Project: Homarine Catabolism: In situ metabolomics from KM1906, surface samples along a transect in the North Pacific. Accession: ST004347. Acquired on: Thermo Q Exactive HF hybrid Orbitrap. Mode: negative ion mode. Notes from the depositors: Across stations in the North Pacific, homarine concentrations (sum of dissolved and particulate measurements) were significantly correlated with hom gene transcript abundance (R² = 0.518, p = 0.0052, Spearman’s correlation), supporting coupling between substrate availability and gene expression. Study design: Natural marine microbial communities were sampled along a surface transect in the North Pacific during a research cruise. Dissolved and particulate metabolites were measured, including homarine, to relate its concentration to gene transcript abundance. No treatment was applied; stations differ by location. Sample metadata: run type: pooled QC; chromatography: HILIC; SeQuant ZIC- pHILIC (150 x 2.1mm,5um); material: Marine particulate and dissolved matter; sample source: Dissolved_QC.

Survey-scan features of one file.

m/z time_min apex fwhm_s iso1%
212.235 3.05 3.2e5 8 -
214.081 3.08 6.0e5 19 -
61.987 3.17 2.2e6 4 -
106.040 3.22 2.0e6 8 5
107.035 3.22 4.7e5 4 -
109.040 3.22 4.0e5 5 -
61.987 3.31 2.2e6 16 -
61.001 3.36 3.3e5 51 -
61.017 3.37 4.3e5 7 -
211.912 3.37 3.2e5 5 -
83.024 3.42 4.6e5 7 -
107.035 3.42 3.6e5 5 -
61.987 3.51 2.0e6 10 -
138.019 3.53 5.0e5 21 9
61.017 3.53 4.2e5 7 -
168.999 3.54 2.8e5 30 -
115.026 3.65 5.3e5 4 -
106.040 3.72 2.3e6 4 -
132.056 3.72 2.7e5 6 -
227.997 3.73 1.0e6 11 -
80.964 3.73 8.4e5 36 -
214.080 3.73 6.3e5 144 14
211.912 3.73 5.0e5 11 -
87.044 3.73 4.0e5 47 -
212.235 3.73 3.5e5 10 -
136.990 3.73 2.7e5 18 -
115.026 3.81 3.2e6 21 4
61.987 3.82 2.3e6 9 -
114.019 3.82 1.7e6 21 -
61.017 3.82 7.5e5 9 -
61.017 3.85 4.2e5 17 -
83.024 3.87 1.1e6 4 -
109.040 3.87 5.2e5 4 -
107.035 3.87 4.8e5 4 -
91.029 3.87 3.4e5 7 -
215.002 3.89 3.0e5 22 -
122.024 3.95 4.2e5 33 -
194.906 3.96 3.9e5 162 -
61.987 3.99 2.4e6 8 -
76.969 3.99 8.1e5 57 -
107.035 4.07 4.7e5 6 -
214.082 4.19 5.9e5 8 -
61.987 4.21 2.1e6 7 -
115.039 4.32 4.1e5 43 -
106.040 4.37 1.9e6 9 -
80.964 4.37 6.5e5 24 -
61.987 4.41 2.9e6 21 -
116.928 4.57 7.9e5 125 -
106.040 4.61 2.4e6 4 -
83.024 4.61 8.4e5 8 -
214.082 4.61 6.0e5 12 -
109.040 4.61 4.7e5 8 -
83.035 4.68 4.2e5 20 -
61.987 4.71 2.3e6 7 -
106.040 4.74 2.1e6 4 -
107.035 4.74 5.6e5 4 -
94.029 4.83 1.8e6 27 -
227.997 4.85 5.5e5 19 -
61.017 4.92 5.5e5 19 -
106.040 4.94 2.3e6 6 6
107.035 4.94 6.2e5 4 -
61.018 4.94 3.1e5 9 -
80.964 5.00 9.4e5 92 -
235.953 5.00 3.7e5 11 -
211.912 5.03 3.8e5 5 -
61.001 5.05 3.9e5 38 -
63.991 5.11 1.1e6 6 -
214.081 5.19 6.5e5 10 -
61.996 5.20 1.2e6 1315 -
62.013 5.22 6.2e5 5 -
61.961 5.23 1.4e6 5 -
124.983 5.25 3.6e5 19 -
61.987 5.26 2.8e8 17 0
161.913 5.26 5.2e5 20 -
62.984 5.28 1.3e6 17 -
61.861 5.29 2.7e5 12 -
146.965 5.32 2.5e6 36 -
211.912 5.32 4.8e5 6 -
61.018 5.32 3.2e5 14 -
62.012 5.34 8.9e5 6 -
61.017 5.34 8.2e5 8 -
212.235 5.34 2.9e5 8 -
209.949 5.40 3.6e5 30 -
106.040 5.51 4.6e6 4 7
83.024 5.51 1.7e6 4 -
109.040 5.51 9.7e5 4 -
107.035 5.51 8.3e5 7 -
91.029 5.51 6.5e5 5 -
92.024 5.51 4.9e5 4 -
82.040 5.51 4.7e5 5 -
132.056 5.51 4.2e5 8 -
82.029 5.51 4.1e5 7 -
145.051 5.51 3.9e5 6 -
68.013 5.51 3.5e5 7 -
111.055 5.51 3.2e5 8 -
134.035 5.51 3.1e5 4 -
235.953 5.63 4.8e5 27 -
179.087 5.69 1.6e6 33 -
139.058 5.71 3.3e5 28 -
211.912 5.71 3.1e5 14 -
61.987 5.75 4.5e7 3 -
61.017 5.75 4.5e5 18 -
63.991 5.75 4.0e5 8 -
61.001 5.89 3.5e5 52 -
83.024 5.92 5.6e5 8 -
214.080 5.95 6.0e5 21 -
106.040 5.98 2.2e6 9 5
107.035 5.98 5.4e5 7 -
132.056 5.98 2.9e5 7 -
116.928 6.02 7.7e5 30 -
61.017 6.02 5.2e5 5 -
61.987 6.14 3.0e6 8 -
61.017 6.14 5.6e5 9 -
211.912 6.14 2.8e5 14 -
61.018 6.23 2.7e5 8 -
89.023 6.28 4.0e5 33 -
237.124 6.38 3.6e5 126 16
61.987 6.41 3.3e6 13 -
214.080 6.42 5.8e5 50 14
61.017 6.44 4.5e5 4 -
214.081 6.52 6.6e5 15 -
145.051 6.53 2.8e5 10 -
61.987 6.58 5.9e6 9 -
106.040 6.60 3.3e6 6 5
107.035 6.60 7.4e5 6 -
109.040 6.60 5.8e5 7 -
132.056 6.60 5.0e5 8 -
65.013 6.60 2.7e5 11 -
83.024 6.63 9.9e5 9 -
91.029 6.63 4.5e5 6 -
68.013 6.63 2.7e5 10 -
116.928 6.77 8.5e5 43 -
106.040 6.80 1.9e6 6 -
107.035 6.80 5.2e5 7 -
132.056 6.80 3.4e5 10 -
61.001 6.93 2.7e5 7 -
61.987 6.94 3.5e6 55 -
201.005 6.94 4.5e5 25 17
61.001 6.97 3.4e5 32 -
200.002 6.99 6.1e6 24 -
61.998 7.05 2.7e5 126 -
61.017 7.16 5.8e5 11 -
211.913 7.16 3.3e5 13 -
61.018 7.22 3.7e5 23 -
116.928 7.28 9.1e5 28 -
61.001 7.28 3.2e5 11 -
76.969 7.36 9.3e5 194 -
106.040 7.45 3.6e6 4 5
107.035 7.45 1.3e6 5 -
109.040 7.45 5.5e5 7 -
120.056 7.45 4.2e5 5 -
145.051 7.45 4.2e5 5 -
131.035 7.45 4.2e5 6 -
91.029 7.45 3.7e5 7 -
171.067 7.45 3.7e5 6 -
157.051 7.45 3.6e5 3 -
105.045 7.45 3.2e5 5 -
130.040 7.45 3.1e5 6 -
118.040 7.45 3.0e5 5 -
83.024 7.51 8.5e5 6 -
61.017 7.57 5.8e5 6 -
214.081 7.57 4.3e5 11 -
80.964 7.59 7.0e5 14 -
106.040 7.65 2.3e6 11 -
172.991 7.65 1.6e6 19 9
145.051 7.65 3.0e5 4 -
116.928 7.69 9.6e5 4 -
76.969 7.71 9.6e5 20 -
61.987 7.75 2.5e6 7 -
106.040 7.77 3.2e6 9 -
116.928 7.77 1.1e6 6 -
61.017 7.80 6.8e5 12 8
212.235 7.80 2.9e5 8 -
109.040 7.82 6.5e5 9 -
211.912 7.82 4.0e5 11 -
116.928 7.83 1.0e6 7 -
61.018 7.83 5.1e5 8 -
83.024 7.87 7.3e5 9 -
61.987 7.91 2.6e6 7 -
232.925 7.94 4.9e5 51 -
61.987 8.06 2.6e6 8 -
166.054 8.06 1.2e6 237 -
80.964 8.06 7.0e5 38 -
76.969 8.09 9.3e5 40 -
61.987 8.10 2.6e6 4 -
116.928 8.10 1.1e6 13 -
107.035 8.14 7.5e5 4 -
132.056 8.14 5.7e5 4 -
116.928 8.18 1.1e6 15 -
61.017 8.18 3.3e5 5 -
106.040 8.20 3.8e6 8 7
107.035 8.20 9.9e5 8 -
109.040 8.20 8.5e5 8 -
83.024 8.20 8.2e5 8 -
132.056 8.20 7.2e5 4 -
91.029 8.20 5.5e5 8 -
120.056 8.20 3.5e5 7 -
145.051 8.21 4.9e5 7 -
61.987 8.23 2.6e6 8 -
92.024 8.24 2.9e5 9 -
61.987 8.31 2.6e6 14 -
252.884 8.45 9.0e5 19 -
142.916 8.45 6.7e5 7 -
140.918 8.45 6.5e5 20 -
332.860 8.45 3.0e5 23 15
80.916 8.46 3.9e6 22 -
78.918 8.46 3.3e6 21 -
254.882 8.51 8.9e5 20 -
142.916 8.51 5.7e5 12 -
330.862 8.51 3.1e5 19 -
214.081 8.53 4.7e5 14 -
61.987 8.65 2.2e6 10 -
210.059 8.68 5.5e5 23 -
214.080 8.70 6.8e5 159 -
107.035 8.70 4.9e5 5 -
106.040 8.72 1.6e6 6 4
132.056 8.72 2.7e5 7 -
61.987 8.73 3.7e6 10 -
138.019 8.75 3.4e5 21 -
61.017 8.83 7.1e5 12 -
212.236 8.83 2.9e5 13 -
95.979 8.84 5.7e5 34 -
61.987 8.89 3.1e6 12 -
116.928 8.89 1.2e6 25 -
61.001 8.89 3.7e5 61 -
80.964 8.93 6.3e5 44 -
228.932 8.93 3.0e5 37 -
106.040 8.95 9.9e5 5 -
96.976 8.95 3.9e5 153 -
100.985 8.95 3.7e5 137 -
228.033 8.95 3.3e5 15 -
61.017 8.95 2.9e5 5 -
310.903 8.97 2.7e5 32 23
162.959 8.98 4.0e5 44 -
154.947 9.04 1.5e6 35 -
174.954 9.04 3.3e5 31 -
137.986 9.07 1.6e6 16 -
61.987 9.09 2.8e6 4 -
116.928 9.09 1.3e6 10 -
172.957 9.11 4.6e6 38 -
173.957 9.11 5.2e5 37 -
61.987 9.14 3.0e6 13 -
61.001 9.14 3.6e5 26 -
83.024 9.14 3.4e5 5 -
116.928 9.15 1.3e6 15 -
188.939 9.15 3.5e5 37 -
194.940 9.17 5.0e5 42 -
135.944 9.17 3.0e5 215 -
106.040 9.23 1.6e6 4 4
83.024 9.23 4.4e5 5 -
109.040 9.23 4.2e5 4 -
61.001 9.36 3.4e5 11 -
134.894 9.37 1.2e6 10 -
286.912 9.37 8.0e5 24 -
94.924 9.37 6.7e5 7 -
209.934 9.37 3.5e5 20 -
136.891 9.39 4.2e5 12 -
208.934 9.40 3.2e6 21 -
61.987 9.40 2.1e6 9 -
210.932 9.40 1.4e6 21 -
92.927 9.40 8.4e5 8 -
170.833 9.40 4.3e5 22 -
96.969 9.42 1.6e6 18 -
98.966 9.42 6.4e5 9 -
288.909 9.42 3.4e5 23 -
106.040 9.43 1.6e6 6 -
107.035 9.43 4.2e5 3 -
132.056 9.43 3.7e5 6 -
109.040 9.43 3.4e5 7 -
94.924 9.53 4.2e5 6 -
61.987 9.56 2.2e6 5 -
61.017 9.56 5.5e5 6 -
211.913 9.56 3.8e5 7 -
214.081 9.59 4.7e5 7 -
61.018 9.59 3.7e5 9 -
83.024 9.62 2.7e5 5 -
96.976 9.70 3.6e5 5 -
61.987 9.71 4.3e6 9 -
106.040 9.71 1.4e6 4 -
109.040 9.71 3.9e5 11 -
61.018 9.74 4.1e5 8 -
96.976 9.74 3.8e5 8 -
61.017 9.76 5.2e5 11 -
214.080 9.91 6.4e5 43 -
61.987 9.96 2.9e6 17 -
154.947 9.98 1.6e6 23 -
176.993 10.01 4.3e5 17 -
167.057 10.02 3.5e5 16 -
106.040 10.07 9.7e5 14 -
61.017 10.10 3.9e5 17 -
129.018 10.11 8.1e5 20 -
61.017 10.11 6.1e5 6 -
211.911 10.11 3.6e5 6 -
212.235 10.11 3.0e5 8 -
194.906 10.14 8.6e5 187 -
96.976 10.19 4.3e5 8 -
61.001 10.19 2.9e5 10 -
230.013 10.21 1.6e6 17 10
61.987 10.27 2.7e6 4 -
71.013 10.27 3.5e5 19 -
115.003 10.28 1.7e6 20 6
61.987 10.34 4.1e6 5 -
106.040 10.42 2.9e6 4 6
109.040 10.42 7.7e5 4 -
107.035 10.42 7.6e5 5 -
65.013 10.42 4.9e5 4 -
132.056 10.42 4.5e5 4 -
145.051 10.42 4.4e5 3 -
91.029 10.42 4.0e5 4 -
92.024 10.42 3.9e5 5 -
136.051 10.42 3.2e5 5 -
82.029 10.42 2.7e5 6 -
95.975 10.47 5.4e5 18 -
61.987 10.48 2.6e6 18 -
214.081 10.61 5.6e5 14 -
116.928 10.62 1.0e6 14 -
61.987 10.68 2.7e6 6 -
106.040 10.72 7.1e5 5 -
116.928 10.90 8.5e5 33 -
106.040 10.95 6.8e5 5 -
128.032 10.96 2.4e6 18 -
61.987 10.99 2.7e6 5 -
95.979 11.01 6.9e5 295 -
155.946 11.02 2.7e5 135 -
232.925 11.04 1.0e6 241 -
94.980 11.06 1.3e7 546 -
310.903 11.07 4.2e5 158 -
134.972 11.10 3.5e5 135 -
173.957 11.12 6.9e5 205 -
96.976 11.12 4.9e5 52 -
61.987 11.13 2.8e6 10 -
154.947 11.13 2.1e6 110 -
106.040 11.13 1.1e6 8 -
109.040 11.13 3.1e5 12 -
172.957 11.15 7.1e6 222 -
61.018 11.20 3.4e5 9 -
122.967 11.20 3.0e5 151 -
194.940 11.21 7.0e5 160 -
96.976 11.21 5.2e5 27 -
211.911 11.21 3.6e5 6 -
61.017 11.23 9.3e5 7 -
212.236 11.23 3.3e5 8 -
61.987 11.24 2.6e6 4 -
234.932 11.24 3.1e5 88 -
248.974 11.27 1.6e7 41 2
165.019 11.27 2.8e6 18 -
121.029 11.27 1.2e6 18 -
61.998 11.29 2.7e5 412 -
76.969 11.31 1.2e6 59 -
166.022 11.32 3.1e5 16 -
235.953 11.34 3.1e5 200 -
106.040 11.40 9.3e5 4 -
61.987 11.46 3.2e6 21 -
116.928 11.46 6.9e5 114 -
373.024 11.54 4.8e5 17 16
351.042 11.57 2.3e6 16 13
106.040 11.60 8.4e5 4 -
109.040 11.63 3.0e5 5 -
61.017 11.66 5.6e5 4 -
211.912 11.66 3.0e5 7 -
106.040 11.68 1.1e6 5 -
61.017 11.68 3.6e5 7 -
107.035 11.68 3.1e5 10 -
61.987 11.72 2.3e6 6 -
174.954 11.79 4.8e5 213 -
61.987 11.85 2.3e6 9 -
96.976 11.85 4.6e5 66 -
61.017 11.96 4.8e5 6 -
211.912 11.96 3.2e5 10 -
156.943 12.06 3.8e5 143 -
214.081 12.08 5.9e5 26 -
106.040 12.14 1.4e6 6 -
229.018 12.14 5.1e5 18 -
109.040 12.14 4.3e5 4 -
61.987 12.19 5.3e6 16 -
249.977 12.19 3.0e5 8 -
61.987 12.32 2.8e6 8 -
106.040 12.38 9.3e5 5 -
107.035 12.38 3.1e5 5 -
83.024 12.38 3.0e5 5 -
109.040 12.38 2.9e5 4 -
61.987 12.47 5.6e6 10 -
375.132 12.47 8.5e5 16 -
416.146 12.47 5.7e5 14 -
165.019 12.47 3.1e5 15 -
481.097 12.47 3.0e5 16 -
353.150 12.48 5.2e6 15 -
352.147 12.48 6.6e5 14 -
77.053 12.56 3.6e5 12 -
117.018 12.56 2.9e5 12 -
121.043 12.59 5.1e6 12 4
61.987 12.61 2.3e6 5 -
61.017 12.61 4.9e5 4 -
61.987 12.68 2.2e6 6 -
171.015 12.70 1.2e6 13 -
192.998 12.71 3.6e5 13 -
61.017 12.71 3.3e5 7 -
106.040 12.75 5.1e5 5 -
211.913 12.76 2.7e5 7 -
61.987 12.79 2.2e6 6 -
